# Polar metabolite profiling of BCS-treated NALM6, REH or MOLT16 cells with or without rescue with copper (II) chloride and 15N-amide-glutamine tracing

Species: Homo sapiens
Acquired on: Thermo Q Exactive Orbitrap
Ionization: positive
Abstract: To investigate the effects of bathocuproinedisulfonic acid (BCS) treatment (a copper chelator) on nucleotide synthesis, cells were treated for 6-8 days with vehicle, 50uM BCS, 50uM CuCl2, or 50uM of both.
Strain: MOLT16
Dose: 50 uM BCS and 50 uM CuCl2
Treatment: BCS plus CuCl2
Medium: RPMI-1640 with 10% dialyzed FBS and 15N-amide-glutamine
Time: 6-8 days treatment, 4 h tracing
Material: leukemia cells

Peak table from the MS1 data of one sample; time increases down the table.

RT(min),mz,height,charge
7.04,224.039,2.0e5,-
7.04,804.940,1.8e5,-
7.04,199.002,5.9e4,-
7.07,77.091,7.6e5,-
7.07,130.098,4.6e5,-
7.07,72.081,4.5e5,-
7.07,154.990,1.4e5,-
7.07,123.097,1.1e5,-
7.07,114.103,1.0e5,-
7.07,123.075,7.8e4,-
7.09,155.974,1.9e5,-
7.09,167.155,1.9e5,-
7.09,232.119,1.6e5,-
7.09,189.114,1.1e5,-
7.09,236.114,1.0e5,-
7.09,194.093,1.0e5,-
7.09,177.077,9.4e4,-
7.09,247.109,9.2e4,-
7.09,337.103,8.0e4,-
7.12,100.112,8.2e5,-
7.12,440.942,4.3e5,-
7.12,181.029,4.0e5,-
7.12,436.141,3.2e5,-
7.12,103.039,2.6e5,-
7.12,244.080,2.5e5,-
7.12,408.970,1.9e5,-
7.12,183.062,1.5e5,-
7.12,456.917,1.0e5,-
7.12,457.303,9.9e4,-
7.12,147.092,7.0e4,-
7.14,197.001,9.0e5,-
7.14,206.078,2.3e5,-
7.14,161.165,9.3e4,-
7.14,220.095,8.3e4,-
7.14,189.197,7.4e4,-
7.14,222.055,7.3e4,-
7.17,173.202,2.8e5,-
7.17,124.024,1.9e5,-
7.17,140.002,1.7e5,-
7.17,224.103,1.2e5,-
7.19,295.053,2.5e5,-
7.19,806.937,1.9e5,-
7.19,417.113,1.8e5,-
7.19,279.058,1.5e5,-
7.19,319.112,1.4e5,-
7.19,85.029,1.0e5,-
7.19,722.507,9.2e4,-
7.22,116.067,4.5e5,-
7.22,201.088,3.6e5,-
7.22,243.110,2.3e5,-
7.22,347.107,2.0e5,-
7.22,259.092,2.0e5,-
7.22,116.065,1.8e5,-
7.22,388.986,1.8e5,-
7.22,385.086,1.7e5,-
7.22,190.085,1.5e5,-
7.22,343.112,8.9e4,-
7.24,305.097,8.5e5,-
7.24,273.071,7.5e5,-
7.24,214.032,6.4e5,-
7.24,271.092,6.3e5,-
7.24,289.102,6.0e5,-
7.24,227.066,5.3e5,-
7.24,201.051,4.8e5,-
7.24,358.123,3.7e5,-
7.24,344.107,3.6e5,-
7.24,109.040,3.5e5,-
7.24,653.102,3.3e5,-
7.24,124.063,3.2e5,-
7.24,143.045,3.0e5,-
7.24,199.072,2.8e5,-
7.24,174.077,2.7e5,-
7.24,261.144,2.6e5,-
7.24,117.068,2.6e5,-
7.24,121.040,2.5e5,-
7.24,195.077,2.4e5,-
7.24,399.102,2.4e5,-
7.24,243.097,2.3e5,-
7.24,186.040,2.3e5,-
7.24,461.358,2.2e5,-
7.24,125.035,2.1e5,-
7.24,176.038,2.0e5,-
7.24,183.077,1.9e5,-
7.24,298.052,1.8e5,-
7.24,377.117,1.7e5,-
7.24,311.107,1.7e5,-
7.24,160.133,1.6e5,-
7.24,200.056,1.5e5,-
7.24,359.107,1.5e5,-
7.24,353.117,1.4e5,-
7.24,306.117,1.4e5,-
7.24,128.144,1.4e5,-
7.24,181.061,1.4e5,-
7.24,317.086,1.4e5,-
7.24,241.082,1.3e5,-
7.24,227.103,1.3e5,-
7.24,525.147,1.2e5,-
7.24,327.081,1.2e5,-
7.24,166.061,1.2e5,-
7.24,334.076,1.2e5,-
7.24,187.108,1.1e5,-
7.24,279.091,8.3e4,-
7.26,415.097,4.4e5,-
7.26,452.075,4.2e5,-
7.26,325.063,3.3e5,-
7.26,371.053,3.0e5,-
7.26,361.123,2.4e5,-
7.26,409.084,2.3e5,-
7.26,451.074,1.7e5,-
7.26,315.081,1.6e5,-
7.26,286.103,1.4e5,-
7.26,288.070,1.4e5,-
7.26,165.066,1.2e5,-
7.26,88.112,1.2e5,-
7.26,277.054,1.1e5,-
7.26,116.038,1.0e5,-
7.29,433.108,7.7e5,1
7.29,75.076,7.6e5,-
7.29,297.068,4.7e5,-
7.29,121.081,4.4e5,-
7.29,258.060,4.0e5,-
7.29,367.003,3.8e5,-
7.29,328.063,3.0e5,-
7.29,425.140,2.7e5,-
7.29,233.065,2.1e5,-
7.29,413.081,2.1e5,-
7.29,455.090,1.9e5,-
7.29,434.128,1.7e5,-
7.29,196.061,1.6e5,-
7.29,373.123,1.4e5,-
7.29,244.093,1.1e5,-
7.31,272.076,4.7e5,-
7.31,454.054,3.3e5,-
7.31,241.154,3.0e5,-
7.31,278.099,2.6e5,-
7.31,421.144,2.3e5,-
7.31,307.113,2.0e5,-
7.31,140.034,1.4e5,-
7.31,333.091,9.6e4,-
7.31,310.111,8.6e4,-
7.34,87.055,6.5e5,-
7.34,146.081,4.0e5,-
7.34,538.006,3.3e5,-
7.34,204.125,3.1e5,-
7.34,164.101,1.2e5,-
7.34,157.109,1.2e5,-
7.34,151.050,1.2e5,-
7.34,205.120,1.1e5,-
7.36,173.056,8.2e5,-
7.36,125.082,7.9e5,-
7.36,170.093,4.5e5,-
7.36,177.114,4.2e5,-
7.36,142.061,3.2e5,-
7.36,255.043,2.5e5,-
7.36,157.097,2.1e5,-
7.36,391.097,1.7e5,-
7.36,125.108,1.2e5,-
7.39,184.061,4.6e5,-
7.39,193.109,4.3e5,-
7.39,194.104,3.6e5,-
7.39,141.077,3.5e5,-
7.39,191.093,2.7e5,-
7.39,124.050,2.7e5,-
7.39,209.104,2.5e5,-
7.39,320.077,2.0e5,-
7.39,189.114,1.9e5,-
7.39,210.135,1.6e5,-
7.39,108.056,1.6e5,-
7.39,186.088,1.5e5,-
7.39,224.114,1.4e5,-
7.39,211.071,1.4e5,-
7.39,147.077,1.3e5,-
7.39,181.145,1.3e5,-
7.39,248.113,1.3e5,-
7.39,147.092,1.2e5,-
7.39,186.096,1.2e5,-
7.41,341.046,1.5e5,-
7.41,438.123,1.2e5,-
7.43,384.152,6.4e5,-
7.43,319.064,5.9e5,-
7.43,174.998,1.5e5,-
7.43,85.028,1.1e5,-
7.43,189.124,1.0e5,-
7.46,99.092,9.3e5,-
7.46,192.087,7.7e5,-
7.46,86.084,5.9e5,-
7.46,390.119,2.8e5,-
7.46,228.050,2.8e5,-
7.46,155.034,2.5e5,-
7.46,113.035,2.4e5,-
7.46,173.045,2.3e5,-
7.46,251.185,1.4e5,-
7.46,82.065,1.4e5,-
7.46,485.071,1.2e5,-
7.46,204.070,1.2e5,-
7.48,115.087,6.8e5,-
7.48,76.039,4.8e5,-
7.48,124.082,4.5e5,-
7.48,86.073,2.1e5,-
7.48,136.112,1.8e5,-
